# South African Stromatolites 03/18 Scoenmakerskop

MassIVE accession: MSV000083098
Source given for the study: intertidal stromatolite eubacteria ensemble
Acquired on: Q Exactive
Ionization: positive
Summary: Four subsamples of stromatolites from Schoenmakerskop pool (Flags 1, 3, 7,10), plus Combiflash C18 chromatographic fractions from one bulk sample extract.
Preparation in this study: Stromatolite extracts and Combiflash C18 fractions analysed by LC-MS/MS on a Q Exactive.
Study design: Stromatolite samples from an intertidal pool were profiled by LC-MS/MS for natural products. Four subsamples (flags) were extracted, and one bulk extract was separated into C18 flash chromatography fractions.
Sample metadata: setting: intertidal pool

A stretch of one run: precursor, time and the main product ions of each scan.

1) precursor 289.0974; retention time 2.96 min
90.9767 32
123.1166 1
133.0650 3
133.9973 1
197.1341 1
197.1796 1
200.0806 1
216.1374 2
220.9349 10
227.0838 1
241.0968 2
242.0817 2
242.1053 26
256.1202 1
257.1288 37
261.1029 2
271.1428 2
289.0974 100

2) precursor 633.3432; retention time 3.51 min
163.0728 72
165.0885 4
177.0885 86
195.0997 12
207.0992 100
209.1148 4
223.1302 4
225.1099 21
237.1097 4
239.1253 28
253.1409 13
269.1362 27
271.1514 4
283.1516 43
287.1478 5
301.1622 17
475.2278 4
477.2415 4

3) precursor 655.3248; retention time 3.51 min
217.0809 40
249.1072 32
261.1089 33
278.9485 6
293.1334 45
325.1595 27
337.1594 74
369.1862 25
531.2512 27
563.2772 100
593.2875 11
595.3049 26
607.3162 8

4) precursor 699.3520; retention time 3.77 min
91.9023 4
114.0494 3
163.0728 5
177.0887 4
219.7883 3
261.1074 23
293.1343 25
298.7672 3
325.1603 13
337.1225 6
337.1604 60
369.1855 5
372.2999 3
413.2151 5
575.2775 67
607.3044 100
624.6180 4
639.3295 22

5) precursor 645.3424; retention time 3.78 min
98.8740 3
163.0730 38
164.1398 3
177.0887 100
207.0994 96
223.1309 6
237.1100 6
239.1259 20
253.1411 12
269.1364 23
283.1523 35
301.1631 5
325.3943 3
342.9673 3
445.2198 4
475.2277 6
521.2684 7
577.1542 4

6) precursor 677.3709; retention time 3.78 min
163.0729 40
177.0887 100
207.0993 99
223.1309 3
237.1112 4
239.1253 15
253.1408 13
269.1363 17
283.1521 46
285.1673 3
301.1614 11
315.1774 3
363.1969 3
401.1708 3
445.2215 4
475.2296 5
521.2706 5
592.6158 3

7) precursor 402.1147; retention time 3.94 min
81.9577 3
91.9036 5
109.1017 4
123.0345 3
204.0784 16
209.0219 3
248.0688 89
266.0795 7
289.0950 4
295.1335 11
324.0993 12
338.1155 36
339.1239 100
399.2677 4
402.1145 57

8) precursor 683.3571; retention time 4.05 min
100.8715 4
163.0729 11
177.0887 13
207.0998 5
293.1336 8
332.6639 4
337.1586 10
369.1856 10
649.6379 5
651.3303 11
677.9991 4
683.3565 100

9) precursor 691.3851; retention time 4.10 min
163.0729 17
177.0885 100
207.0991 91
209.1147 2
223.1296 5
237.1085 4
239.1250 9
253.1408 10
269.1363 8
283.1516 48
301.1626 11
315.1768 2
329.1929 3
377.2135 4
475.2260 2
597.3248 3

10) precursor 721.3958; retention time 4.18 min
94.8863 2
95.9206 2
106.8903 2
163.0731 19
177.0885 100
207.0991 94
232.8708 2
237.1099 5
239.1254 8
253.1403 12
269.1362 9
283.1517 63
301.1616 16
377.2133 8
475.2280 3
627.3281 3

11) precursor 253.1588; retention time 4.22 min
93.0699 12
95.0492 17
119.0859 14
169.1017 13
171.1172 11
180.0261 13
181.1017 12
189.0305 11
194.1099 12
195.1167 46
196.1245 20
209.1326 16
210.1403 35
211.1480 27
220.1248 39
235.1487 14
238.1355 24
253.1608 100

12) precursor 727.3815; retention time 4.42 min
135.8523 2
150.0517 2
177.0883 17
207.0992 9
251.1238 2
271.7344 2
310.1482 2
337.1600 21
369.1860 13
381.1860 3
413.2093 9
437.1942 8
438.1976 5
695.3605 5
727.3829 100

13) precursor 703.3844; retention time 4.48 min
177.0884 100
207.0991 94
253.1408 6
269.1355 3
283.1516 53
301.1623 13
329.1922 3
359.2041 3
377.2144 5

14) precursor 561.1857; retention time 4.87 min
90.9766 8
137.0836 7
153.9526 6
167.0010 6
288.9211 10
299.9997 6
363.1918 10
376.8657 7
379.1562 22
447.1430 26
474.1703 11
501.1587 11
502.1685 10
518.1615 100
530.1609 23
533.1870 56
561.1785 62

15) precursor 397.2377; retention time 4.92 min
105.0701 21
107.0857 24
109.1014 48
119.0858 22
121.1014 21
131.0858 18
133.1014 22
135.0807 25
145.1013 31
147.1168 38
157.1013 21
159.0806 100
161.0965 23
173.0963 19
173.1325 22
225.1285 21
379.3134 20
397.2350 93

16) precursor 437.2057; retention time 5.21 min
95.0856 19
109.1013 10
119.0853 20
121.1010 12
123.1166 8
133.0651 9
135.9805 7
137.1323 9
149.1331 9
173.1319 8
191.1803 8
201.1642 11
203.1808 13
222.2565 7
337.2057 7
437.2050 100

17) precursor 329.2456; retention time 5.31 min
79.0545 19
81.0701 32
91.0543 33
93.0700 21
95.0857 25
105.0700 28
107.0857 20
109.1013 23
117.0700 33
119.0856 25
121.1013 22
131.0856 40
133.1014 28
135.1170 19
145.1013 24
159.1172 36
173.1327 26
329.2475 100

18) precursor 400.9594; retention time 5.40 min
294.0554 4
328.0169 8
330.0138 8
348.9700 6
350.9669 22
362.9863 3
363.9935 31
364.9827 10
365.9907 100
400.9595 58

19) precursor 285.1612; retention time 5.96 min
76.0650 2
80.9481 11
90.9769 5
95.0854 4
173.0364 100
213.1871 2
229.0991 83
255.1132 7
285.1593 4

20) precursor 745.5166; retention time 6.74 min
91.9030 4
91.9451 3
149.0116 3
182.2345 3
226.7544 3
249.2945 3
295.1937 18
313.2055 100
318.8858 3
331.2162 60
336.2218 7
369.2320 21
387.2419 17
388.9474 3
415.2368 62
607.4616 9
625.4703 8
677.7749 4

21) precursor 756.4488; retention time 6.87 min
337.7386 2
416.2246 6
430.2404 9
432.2548 17
460.2565 5
577.8765 3
626.3856 16
756.4488 100

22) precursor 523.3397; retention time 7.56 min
143.9650 1
159.0736 2
199.0642 1
210.0300 8
219.7793 2
228.0395 10
254.0771 2
297.1104 8
325.0272 2
523.3401 100

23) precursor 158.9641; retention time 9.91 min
90.9768 100

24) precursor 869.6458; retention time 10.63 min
84.0720 4
268.1959 4
279.7101 5
291.1928 18
395.7400 4
599.4271 24
601.4459 11
802.8585 5
869.6456 100

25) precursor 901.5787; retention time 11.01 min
136.9696 5
161.2040 4
221.8669 4
289.0387 4
367.9512 5
475.2120 5
485.2345 16
503.2416 12
515.2447 15
531.2404 56
549.2493 5
559.2343 20
563.2677 50
591.2609 100
605.2420 6
623.2885 45

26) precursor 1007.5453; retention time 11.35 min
91.1129 7
91.9061 9
97.0942 5
98.9672 6
147.9003 6
447.2535 11
509.2298 8
514.2359 23
535.2164 11
536.2154 8
553.2234 11
567.2347 15
570.2227 26
585.2474 9
595.2246 8
629.2386 100
939.5557 45

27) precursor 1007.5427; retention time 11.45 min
447.2541 10
491.2405 6
503.2455 4
514.2323 10
535.2106 8
536.2162 4
541.2568 4
553.2236 6
567.2357 13
570.2238 17
585.2482 4
591.1978 6
595.2297 5
629.2378 100
651.2234 7
661.2620 7
939.5599 47
961.5428 6

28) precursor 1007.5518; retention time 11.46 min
447.2534 6
509.2299 7
514.2322 10
535.2097 5
541.2585 4
553.2211 8
558.2272 4
567.2368 13
569.2184 5
570.2283 15
573.2473 6
585.2446 5
595.2255 7
629.2378 100
651.2202 4
661.2591 8
939.5623 40
961.5331 6

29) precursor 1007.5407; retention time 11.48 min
447.2564 8
491.2428 5
501.2280 5
503.2447 7
509.2329 6
514.2349 12
535.2087 8
553.2207 8
558.2251 5
567.2404 9
570.2207 18
585.2528 5
595.2322 7
629.2372 100
651.2186 5
661.2619 5
939.5604 33
961.5420 6

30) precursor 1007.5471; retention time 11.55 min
91.9021 5
91.9078 5
447.2537 9
503.2441 5
509.2302 8
514.2370 11
535.2110 7
541.2570 4
553.2214 7
567.2378 13
570.2266 18
585.2429 4
591.1973 5
595.2311 4
629.2375 100
661.2627 9
939.5612 46
961.5411 7

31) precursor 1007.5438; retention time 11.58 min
447.2543 10
469.2385 4
509.2337 6
513.2296 4
514.2332 17
535.2090 5
541.2639 6
553.2216 5
567.2360 12
570.2246 16
573.2469 9
585.2493 8
591.1943 5
629.2381 100
651.2159 5
661.2649 10
939.5605 46
961.5344 6

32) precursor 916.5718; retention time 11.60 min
479.2448 4
491.2053 18
502.2384 5
503.2446 78
506.2646 3
519.2430 3
534.2607 4
535.2712 10
551.2666 3
564.2365 3
565.2448 3
578.2524 7
579.2606 53
857.5581 100

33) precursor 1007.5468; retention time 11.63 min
91.8831 5
232.1344 5
447.2536 11
501.2222 6
509.2298 12
514.2350 12
535.2136 5
553.2208 9
567.2351 17
570.2229 23
585.2534 9
591.1978 6
595.2391 6
611.2358 7
629.2377 100
661.2628 6
939.5634 54
961.5449 6

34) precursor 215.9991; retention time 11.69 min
87.9771 100
121.1012 3
123.0807 4
132.1696 2
147.9983 3
162.8094 2
173.9887 68
175.0340 4
209.2284 3

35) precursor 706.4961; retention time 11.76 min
327.0777 13
383.1408 27
439.2039 48
495.2664 100
551.3290 49
607.3914 46
663.4547 32

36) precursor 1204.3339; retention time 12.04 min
91.0576 100
149.0450 19
167.0555 55
221.0850 17
225.0431 47
239.0950 83
240.0961 16
285.0103 23
299.0622 97
300.0639 34
301.0599 23
355.0710 33
356.0704 19
359.0286 55
360.0313 20
361.0276 21
429.0880 16
430.0885 17

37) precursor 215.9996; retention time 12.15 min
87.9771 100
91.9044 2
111.1166 3
121.1016 2
123.0808 4
173.9888 66
175.0338 4

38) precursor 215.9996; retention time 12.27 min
83.8663 2
87.9772 100
123.0803 5
142.8881 2
173.9888 68

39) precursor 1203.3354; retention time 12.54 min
91.0575 64
149.0449 15
167.0556 57
221.0849 16
225.0434 43
226.0445 14
239.0952 83
240.0961 11
281.0507 13
285.0096 19
299.0624 100
300.0616 33
355.0712 42
356.0708 11
359.0287 50
360.0312 17
429.0889 19
430.0909 16

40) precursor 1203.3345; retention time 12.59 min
91.0575 80
149.0451 23
167.0556 65
221.0850 20
225.0433 49
226.0440 14
227.0229 12
239.0953 79
240.0959 16
285.0112 29
299.0621 100
300.0621 29
355.0706 46
356.0712 19
359.0301 62
360.0282 21
429.0884 24
430.0915 13

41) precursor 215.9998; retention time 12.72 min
87.9772 100
121.1016 3
123.0806 6
173.9889 67

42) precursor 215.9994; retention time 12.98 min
87.9771 100
91.9052 5
111.1169 3
123.0805 4
141.0998 2
173.9888 73
175.0342 4

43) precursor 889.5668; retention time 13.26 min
463.2141 4
487.2136 10
489.2283 4
505.2267 10
506.2309 4
517.2241 10
523.2369 5
533.2182 66
536.2416 22
537.2502 15
551.2675 31
561.2127 12
578.2526 5
579.2607 20
593.2397 100
610.2800 16
611.2694 37
857.5594 14

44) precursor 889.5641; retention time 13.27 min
91.9042 3
463.2138 4
487.2148 10
489.2263 4
505.2248 12
517.2224 9
523.2325 3
533.2187 65
536.2418 17
537.2512 11
551.2682 22
561.2129 13
578.2541 3
579.2625 14
593.2399 100
610.2809 10
611.2579 35
857.5579 10

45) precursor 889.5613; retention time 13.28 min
459.2200 3
461.1982 3
487.2111 10
489.2305 4
505.2239 12
517.2242 10
523.2359 4
533.2183 70
536.2437 14
537.2489 12
543.2067 4
551.2689 20
561.2128 11
579.2598 14
593.2401 100
610.2755 9
611.2551 34
857.5581 8

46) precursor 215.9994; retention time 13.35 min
87.9771 100
103.0415 2
156.1386 3
173.9889 59

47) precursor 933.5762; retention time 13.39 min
495.2411 7
521.0888 4
525.2520 8
539.2324 6
567.2606 100
568.2701 38
615.2823 5
623.2485 5
655.2793 29
780.9601 4
846.5725 5
933.5760 7

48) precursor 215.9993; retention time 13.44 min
87.9772 100
121.1011 4
123.0804 4
173.9890 61
175.0342 6

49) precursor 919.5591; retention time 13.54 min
127.0880 3
308.3118 3
406.2122 3
481.2235 4
496.3277 3
521.2190 4
549.2167 6
553.2445 100
554.2529 31
581.2398 6
623.2561 6
641.2648 30
832.5578 5

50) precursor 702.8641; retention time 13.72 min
90.9767 34
158.9643 47
226.9517 100
294.9394 7
362.9267 23
430.9153 5

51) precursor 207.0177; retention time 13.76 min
115.9642 100
116.9720 6
133.9747 36
138.9803 2
148.0871 2
155.9751 2
156.9908 9
165.1136 3
165.9910 8
184.0017 14
207.0178 2
